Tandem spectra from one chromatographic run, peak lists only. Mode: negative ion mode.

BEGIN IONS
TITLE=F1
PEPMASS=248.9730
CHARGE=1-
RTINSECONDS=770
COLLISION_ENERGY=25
112.985 4
154.973 1
248.973 100
END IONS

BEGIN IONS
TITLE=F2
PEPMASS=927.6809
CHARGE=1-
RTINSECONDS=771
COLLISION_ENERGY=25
112.985 100
229.152 3
799.673 24
END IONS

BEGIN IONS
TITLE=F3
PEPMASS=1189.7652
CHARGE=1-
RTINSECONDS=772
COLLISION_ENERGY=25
78.958 19
152.995 100
171.005 3
238.932 3
279.232 33
281.248 15
283.264 18
301.218 10
415.223 14
417.241 4
419.259 7
433.237 28
434.239 4
435.250 18
437.271 6
697.477 15
699.495 17
1189.764 75
END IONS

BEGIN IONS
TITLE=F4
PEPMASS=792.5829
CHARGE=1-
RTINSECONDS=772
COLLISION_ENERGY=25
100.933 8
115.920 100
143.109 3
158.975 70
277.258 3
279.232 3
283.266 4
301.227 10
328.233 4
329.247 7
647.962 3
END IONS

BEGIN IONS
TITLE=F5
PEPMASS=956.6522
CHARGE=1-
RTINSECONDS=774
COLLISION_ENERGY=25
99.925 5
100.933 9
112.985 14
113.857 3
115.920 100
158.975 74
168.061 4
224.828 4
229.797 6
398.856 4
669.404 4
757.052 4
END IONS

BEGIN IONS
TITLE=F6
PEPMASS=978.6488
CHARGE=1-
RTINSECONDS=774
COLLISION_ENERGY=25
112.985 100
123.879 5
178.170 6
180.972 11
381.693 6
436.825 7
END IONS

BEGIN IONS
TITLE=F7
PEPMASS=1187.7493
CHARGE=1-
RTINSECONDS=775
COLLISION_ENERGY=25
78.958 26
96.969 4
110.952 3
112.985 4
152.995 100
171.006 4
279.233 45
280.237 5
281.248 19
301.235 7
415.227 20
417.240 5
433.236 42
434.239 5
435.251 11
489.268 3
569.233 4
695.464 8
696.472 5
697.479 23
1187.749 74
END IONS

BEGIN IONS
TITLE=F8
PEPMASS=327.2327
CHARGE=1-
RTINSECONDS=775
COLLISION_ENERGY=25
127.168 12
229.196 28
283.243 67
327.229 100
END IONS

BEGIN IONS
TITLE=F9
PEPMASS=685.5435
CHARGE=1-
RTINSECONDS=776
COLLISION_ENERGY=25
230.098 14
255.233 81
283.264 100
339.327 13
639.613 90
END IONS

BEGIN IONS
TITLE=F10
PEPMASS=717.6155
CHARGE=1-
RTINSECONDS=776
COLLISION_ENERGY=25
83.024 13
84.008 100
301.207 15
301.241 11
378.374 15
632.595 50
END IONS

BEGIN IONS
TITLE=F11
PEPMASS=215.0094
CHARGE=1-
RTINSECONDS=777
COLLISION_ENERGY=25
214.960 1
215.009 100
215.048 1
215.057 1
215.127 1
END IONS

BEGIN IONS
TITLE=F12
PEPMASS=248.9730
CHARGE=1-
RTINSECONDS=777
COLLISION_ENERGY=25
112.985 9
154.973 2
248.973 100
END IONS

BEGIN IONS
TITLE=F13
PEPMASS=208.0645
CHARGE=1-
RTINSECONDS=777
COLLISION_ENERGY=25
79.956 1
164.107 1
199.850 1
208.064 100
END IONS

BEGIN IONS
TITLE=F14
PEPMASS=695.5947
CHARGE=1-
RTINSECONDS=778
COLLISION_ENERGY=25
115.920 100
116.928 18
301.213 27
301.246 19
355.158 54
383.191 61
411.184 59
439.214 46
528.009 17
666.113 15
END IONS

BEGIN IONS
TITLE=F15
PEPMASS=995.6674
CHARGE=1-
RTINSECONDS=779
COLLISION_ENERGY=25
112.985 100
180.972 11
799.670 25
END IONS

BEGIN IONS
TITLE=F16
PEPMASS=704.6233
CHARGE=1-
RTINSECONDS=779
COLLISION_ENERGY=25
88.114 8
281.218 8
301.211 24
658.613 100
END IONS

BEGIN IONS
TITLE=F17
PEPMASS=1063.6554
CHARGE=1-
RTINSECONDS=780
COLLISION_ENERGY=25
112.985 100
180.973 11
248.960 11
373.093 3
424.690 3
1020.216 4
END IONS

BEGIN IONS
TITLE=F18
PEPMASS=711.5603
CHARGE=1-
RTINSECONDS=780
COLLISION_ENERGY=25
91.998 12
114.023 17
115.020 100
229.147 24
581.416 16
665.632 96
END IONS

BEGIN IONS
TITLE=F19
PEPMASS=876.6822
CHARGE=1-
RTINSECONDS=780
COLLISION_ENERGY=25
110.945 8
301.200 11
301.240 17
427.151 7
799.670 100
816.544 8
876.678 25
END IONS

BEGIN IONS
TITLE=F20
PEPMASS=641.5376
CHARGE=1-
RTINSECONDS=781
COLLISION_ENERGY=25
110.945 100
130.903 79
400.298 75
437.443 71
600.060 89
END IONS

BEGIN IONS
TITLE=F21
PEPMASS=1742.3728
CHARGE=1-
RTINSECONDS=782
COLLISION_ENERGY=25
112.985 100
799.671 39
800.674 35
END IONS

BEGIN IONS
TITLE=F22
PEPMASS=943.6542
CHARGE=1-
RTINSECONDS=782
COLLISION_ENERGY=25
128.958 14
129.018 8
168.043 6
301.207 7
799.670 100
799.842 3
END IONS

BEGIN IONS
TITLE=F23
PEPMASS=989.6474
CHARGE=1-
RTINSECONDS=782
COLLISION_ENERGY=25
118.965 3
146.960 25
174.955 100
END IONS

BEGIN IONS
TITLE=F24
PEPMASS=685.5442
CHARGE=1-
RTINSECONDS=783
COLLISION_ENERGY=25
255.232 72
283.264 64
301.228 82
584.341 24
622.175 26
639.610 100
END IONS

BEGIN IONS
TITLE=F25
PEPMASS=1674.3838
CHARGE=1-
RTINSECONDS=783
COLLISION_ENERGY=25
88.851 3
168.042 4
799.670 100
END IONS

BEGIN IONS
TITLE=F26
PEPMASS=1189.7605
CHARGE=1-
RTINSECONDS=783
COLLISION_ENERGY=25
78.958 22
110.945 5
152.995 100
171.005 6
279.233 25
281.248 20
283.265 7
293.243 6
301.203 11
301.243 10
315.325 5
415.224 14
419.264 7
433.235 22
435.251 18
697.486 10
699.497 8
1086.482 6
1189.765 62
END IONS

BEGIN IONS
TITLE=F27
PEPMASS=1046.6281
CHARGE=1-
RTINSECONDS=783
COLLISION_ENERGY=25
75.088 6
84.962 6
99.925 8
115.921 8
144.923 9
187.941 100
188.143 7
231.931 76
232.249 7
301.238 14
326.183 7
719.809 7
804.404 8
894.594 26
921.627 7
929.609 7
END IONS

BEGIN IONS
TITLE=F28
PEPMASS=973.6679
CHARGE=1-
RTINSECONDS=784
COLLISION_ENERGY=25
89.024 6
100.932 6
115.920 57
130.983 19
158.976 100
277.741 5
301.192 4
301.225 21
620.066 5
END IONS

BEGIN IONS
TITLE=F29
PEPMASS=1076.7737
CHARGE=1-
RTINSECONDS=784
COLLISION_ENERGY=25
86.977 6
96.917 7
159.799 6
166.055 6
229.946 5
283.265 42
303.233 100
318.903 6
327.236 10
361.203 7
563.284 6
665.884 6
849.652 6
920.824 7
1076.769 79
END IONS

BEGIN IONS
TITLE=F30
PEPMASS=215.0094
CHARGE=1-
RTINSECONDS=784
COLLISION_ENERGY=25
214.961 1
215.009 100
215.058 1
215.128 1
END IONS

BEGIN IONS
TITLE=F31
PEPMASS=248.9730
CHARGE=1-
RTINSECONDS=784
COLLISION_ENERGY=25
112.985 1
248.973 100
END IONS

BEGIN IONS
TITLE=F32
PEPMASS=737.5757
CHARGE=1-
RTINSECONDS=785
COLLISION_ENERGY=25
115.020 100
144.913 32
176.965 33
281.248 60
301.215 43
412.467 39
570.267 37
END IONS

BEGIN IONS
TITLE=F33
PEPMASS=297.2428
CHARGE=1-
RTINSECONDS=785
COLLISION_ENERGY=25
296.808 3
297.112 3
297.176 3
297.208 8
297.243 100
END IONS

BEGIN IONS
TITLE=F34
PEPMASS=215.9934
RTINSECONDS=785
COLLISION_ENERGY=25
144.008 2
215.993 100
END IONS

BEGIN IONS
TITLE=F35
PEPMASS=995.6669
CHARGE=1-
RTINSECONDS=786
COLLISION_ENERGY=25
112.985 100
180.972 12
799.670 23
END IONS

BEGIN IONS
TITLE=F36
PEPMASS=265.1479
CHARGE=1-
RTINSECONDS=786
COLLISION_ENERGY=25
96.959 4
265.148 100
END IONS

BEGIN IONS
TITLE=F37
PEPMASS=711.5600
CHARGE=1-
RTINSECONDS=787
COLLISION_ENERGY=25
78.957 12
87.045 10
110.948 12
115.019 14
180.906 10
281.249 25
283.263 14
301.204 24
665.628 100
END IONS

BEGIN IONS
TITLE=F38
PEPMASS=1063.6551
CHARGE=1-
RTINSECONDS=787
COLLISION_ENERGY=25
112.985 100
180.972 11
248.960 10
301.230 5
799.673 4
END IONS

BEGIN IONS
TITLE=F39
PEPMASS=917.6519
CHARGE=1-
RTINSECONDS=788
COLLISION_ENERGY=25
102.956 100
119.861 3
229.143 8
501.483 4
799.672 38
812.496 4
END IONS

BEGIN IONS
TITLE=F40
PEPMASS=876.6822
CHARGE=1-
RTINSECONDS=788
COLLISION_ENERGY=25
110.951 23
153.000 19
165.193 18
168.062 19
210.004 22
231.289 23
327.230 30
332.846 21
361.313 24
799.673 100
876.675 53
END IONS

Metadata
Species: Mus musculus
Mass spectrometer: Thermo Q Exactive Plus Orbitrap
Run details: material: liver; method: negative mode, reversed phase C18; genotype: wild type; treatment: 24 h fasting, no NAC
Data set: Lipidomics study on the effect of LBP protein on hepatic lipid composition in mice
